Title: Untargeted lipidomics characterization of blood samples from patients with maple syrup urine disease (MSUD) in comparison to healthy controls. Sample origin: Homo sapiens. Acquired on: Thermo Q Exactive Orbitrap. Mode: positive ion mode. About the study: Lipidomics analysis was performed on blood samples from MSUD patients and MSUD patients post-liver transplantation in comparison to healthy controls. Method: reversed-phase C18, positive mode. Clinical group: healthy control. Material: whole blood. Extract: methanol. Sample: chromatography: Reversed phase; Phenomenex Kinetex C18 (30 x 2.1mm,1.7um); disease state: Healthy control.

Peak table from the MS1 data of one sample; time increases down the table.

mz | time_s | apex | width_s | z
172.116 | 218 | 9.3e4 | 106 | -
506.441 | 218 | 8.8e4 | 34 | -
464.431 | 218 | 8.5e4 | 22 | -
469.404 | 218 | 8.5e4 | 6 | -
329.247 | 218 | 7.4e4 | 8 | -
878.642 | 218 | 6.1e4 | 15 | -
664.457 | 218 | 5.9e4 | 31 | -
269.247 | 218 | 5.6e4 | 33 | -
1292.203 | 219 | 3.1e5 | 5 | -
949.895 | 219 | 2.5e5 | 5 | -
191.070 | 219 | 2.4e5 | 101 | -
268.998 | 219 | 2.1e5 | 63 | -
138.128 | 219 | 1.7e5 | 84 | -
455.387 | 219 | 8.6e4 | 8 | -
530.982 | 219 | 8.2e4 | 5 | -
814.627 | 219 | 7.4e4 | 26 | -
546.956 | 219 | 6.5e4 | 22 | -
858.650 | 219 | 5.9e4 | 8 | -
494.411 | 219 | 5.5e4 | 20 | -
988.922 | 220 | 2.1e5 | 6 | -
433.332 | 220 | 1.1e5 | 102 | -
313.144 | 220 | 9.9e4 | 101 | -
976.922 | 220 | 8.7e4 | 4 | -
251.128 | 220 | 7.5e4 | 81 | -
459.424 | 220 | 6.2e4 | 12 | -
647.459 | 220 | 4.9e4 | 43 | -
784.585 | 221 | 1.2e5 | 5 | -
264.145 | 221 | 8.4e4 | 102 | -
421.322 | 221 | 6.2e4 | 82 | -
429.373 | 223 | 3.2e5 | 9 | 1
228.160 | 224 | 5.2e4 | 66 | -
427.378 | 224 | 4.7e4 | 65 | -
156.158 | 224 | 3.5e4 | 67 | -
212.128 | 224 | 3.3e4 | 68 | -
248.150 | 224 | 2.7e4 | 67 | -
192.074 | 224 | 2.7e4 | 49 | -
476.359 | 224 | 2.6e4 | 60 | -
343.154 | 224 | 2.3e4 | 62 | -
399.251 | 224 | 2.3e4 | 47 | -
936.894 | 225 | 1.9e5 | 5 | -
922.880 | 225 | 1.3e5 | 5 | -
617.180 | 225 | 5.7e4 | 40 | -
280.163 | 225 | 4.4e4 | 69 | -
163.076 | 225 | 4.1e4 | 67 | -
205.086 | 225 | 3.7e4 | 68 | -
369.125 | 225 | 2.9e4 | 63 | -
289.274 | 225 | 2.8e4 | 63 | -
141.091 | 225 | 2.5e4 | 63 | -
263.082 | 225 | 2.4e4 | 31 | -
220.170 | 225 | 2.4e4 | 63 | -
742.619 | 225 | 2.3e4 | 35 | -
364.257 | 225 | 2.3e4 | 29 | -
195.186 | 225 | 2.1e4 | 71 | -
168.102 | 227 | 1.9e5 | 71 | -
186.113 | 227 | 1.0e5 | 91 | -
238.093 | 227 | 7.6e4 | 67 | -
432.239 | 227 | 3.5e4 | 64 | -
149.060 | 227 | 3.4e4 | 67 | -
517.431 | 227 | 3.1e4 | 58 | -
168.158 | 227 | 2.4e4 | 71 | -
479.336 | 227 | 2.3e4 | 21 | -
209.118 | 228 | 3.0e4 | 67 | -
399.326 | 228 | 2.9e4 | 58 | -
586.541 | 228 | 2.2e4 | 30 | -
245.138 | 228 | 2.1e4 | 16 | -
288.181 | 229 | 2.2e4 | 58 | -
316.194 | 231 | 2.7e4 | 56 | -
562.930 | 231 | 2.7e4 | 13 | -
758.223 | 231 | 1.9e4 | 8 | -
628.959 | 231 | 1.8e4 | 17 | -
241.180 | 231 | 1.8e4 | 14 | -
240.123 | 231 | 1.7e4 | 12 | -
187.097 | 232 | 2.6e4 | 64 | -
218.139 | 232 | 2.2e4 | 31 | -
686.557 | 233 | 3.5e4 | 63 | -
455.410 | 233 | 3.2e4 | 62 | -
557.472 | 233 | 2.7e4 | 18 | -
538.163 | 233 | 2.4e4 | 18 | -
232.174 | 233 | 2.0e4 | 12 | -
218.944 | 234 | 3.3e4 | 68 | -
136.940 | 234 | 3.0e4 | 21 | -
351.002 | 234 | 2.7e4 | 69 | -
602.428 | 234 | 2.0e4 | 12 | -
279.232 | 240 | 2.0e4 | 38 | -
500.389 | 241 | 2.1e4 | 14 | -
330.210 | 242 | 9.2e4 | 64 | -
486.373 | 242 | 6.6e4 | 55 | -
478.371 | 242 | 2.1e4 | 56 | -
267.256 | 242 | 2.0e4 | 51 | -
452.395 | 242 | 1.9e4 | 21 | -
196.158 | 244 | 2.2e4 | 16 | -
228.210 | 244 | 2.0e4 | 29 | -
169.105 | 244 | 2.0e4 | 20 | -
269.211 | 244 | 2.0e4 | 26 | -
235.170 | 244 | 1.8e4 | 18 | -
144.175 | 244 | 1.7e4 | 17 | -
223.097 | 245 | 2.1e4 | 13 | -
406.304 | 245 | 2.1e4 | 38 | -
576.375 | 245 | 1.9e4 | 18 | -
344.226 | 246 | 1.2e5 | 64 | -
472.357 | 246 | 8.2e4 | 56 | 1
394.223 | 246 | 3.4e4 | 63 | -
331.002 | 246 | 2.6e4 | 60 | -
669.180 | 246 | 2.3e4 | 13 | -
263.237 | 246 | 1.9e4 | 24 | -
771.603 | 248 | 2.6e4 | 56 | -
469.425 | 248 | 2.4e4 | 42 | -
272.259 | 248 | 2.1e4 | 25 | -
253.180 | 248 | 2.0e4 | 29 | -
714.588 | 249 | 3.7e4 | 64 | -
450.341 | 249 | 3.6e4 | 58 | -
444.405 | 249 | 3.1e4 | 66 | -
253.241 | 249 | 2.9e4 | 63 | -
756.635 | 249 | 2.3e4 | 33 | -
425.363 | 249 | 2.1e4 | 35 | -
387.181 | 249 | 2.0e4 | 31 | -
150.027 | 249 | 1.9e4 | 31 | -
402.358 | 249 | 1.7e4 | 10 | -
413.363 | 250 | 2.8e4 | 56 | -
358.241 | 251 | 9.4e4 | 64 | -
434.336 | 251 | 2.8e4 | 60 | -
195.102 | 251 | 2.0e4 | 48 | -
198.113 | 251 | 1.9e4 | 26 | -
385.331 | 251 | 1.8e4 | 18 | -
142.142 | 251 | 1.8e4 | 18 | -
441.394 | 253 | 3.2e4 | 62 | -
345.229 | 253 | 3.0e4 | 63 | -
352.321 | 253 | 1.9e4 | 30 | -
216.160 | 253 | 1.6e4 | 10 | -
200.128 | 254 | 2.9e4 | 65 | -
257.211 | 254 | 2.2e4 | 34 | -
483.440 | 254 | 2.2e4 | 37 | -
243.159 | 254 | 2.0e4 | 39 | -
253.191 | 255 | 3.1e4 | 73 | -
198.205 | 255 | 2.5e4 | 60 | -
180.139 | 255 | 2.4e4 | 69 | -
178.123 | 255 | 2.1e4 | 18 | -
672.543 | 255 | 2.0e4 | 17 | -
444.326 | 255 | 1.9e4 | 28 | -
200.165 | 257 | 2.4e4 | 72 | -
193.007 | 257 | 2.2e4 | 44 | -
171.065 | 257 | 2.2e4 | 29 | -
306.155 | 257 | 1.9e4 | 30 | -
612.183 | 258 | 1.8e4 | 12 | -
900.801 | 259 | 2.8e4 | 9 | -
785.652 | 259 | 2.6e4 | 8 | -
785.590 | 259 | 2.5e4 | 22 | -
732.554 | 259 | 1.9e4 | 13 | -
271.154 | 259 | 1.8e4 | 22 | -
612.556 | 259 | 1.6e4 | 9 | -
270.170 | 261 | 2.9e4 | 63 | -
354.277 | 261 | 2.9e4 | 62 | -
604.406 | 261 | 2.7e4 | 63 | -
479.336 | 261 | 2.2e4 | 22 | -
272.259 | 263 | 1.7e4 | 16 | -
684.397 | 265 | 2.6e4 | 54 | -
257.211 | 265 | 2.0e4 | 22 | -
552.197 | 265 | 1.7e4 | 9 | -
715.592 | 265 | 1.6e4 | 10 | -
247.051 | 266 | 7.0e4 | 71 | -
290.269 | 266 | 1.8e4 | 20 | -
244.191 | 268 | 3.0e4 | 64 | -
231.123 | 268 | 1.9e4 | 24 | -
326.254 | 268 | 1.8e4 | 9 | -
171.065 | 268 | 1.7e4 | 9 | -
470.350 | 270 | 3.0e4 | 52 | -
258.134 | 270 | 2.3e4 | 62 | -
163.169 | 271 | 3.9e4 | 34 | -
234.134 | 271 | 2.3e4 | 60 | -
849.292 | 271 | 2.2e4 | 47 | -
364.257 | 271 | 2.0e4 | 26 | -
214.144 | 272 | 1.1e5 | 83 | -
429.241 | 272 | 8.6e4 | 65 | 1
429.290 | 272 | 5.8e4 | 48 | -
474.381 | 272 | 3.1e4 | 60 | -
136.940 | 272 | 2.4e4 | 39 | -
552.485 | 272 | 2.1e4 | 37 | -
756.635 | 272 | 2.1e4 | 22 | -
457.271 | 272 | 2.1e4 | 16 | -
311.295 | 272 | 2.0e4 | 14 | -
509.461 | 272 | 1.8e4 | 12 | -
151.112 | 272 | 1.8e4 | 34 | -
264.172 | 272 | 1.7e4 | 17 | -
201.112 | 272 | 1.6e4 | 13 | -
414.270 | 274 | 2.3e4 | 35 | -
590.391 | 274 | 2.2e4 | 38 | -
612.985 | 274 | 2.0e4 | 25 | -
253.180 | 274 | 1.6e4 | 10 | -
550.629 | 275 | 2.7e4 | 58 | -
144.175 | 275 | 1.8e4 | 14 | -
271.051 | 276 | 3.4e4 | 67 | -
517.421 | 276 | 2.1e4 | 13 | -
413.267 | 279 | 7.9e4 | 71 | -
458.341 | 279 | 7.7e4 | 55 | -
371.326 | 279 | 4.7e4 | 31 | -
514.377 | 279 | 4.0e4 | 62 | -
503.416 | 279 | 2.8e4 | 58 | -
742.619 | 279 | 2.5e4 | 20 | -
473.361 | 279 | 2.4e4 | 24 | -
450.279 | 279 | 2.0e4 | 12 | -
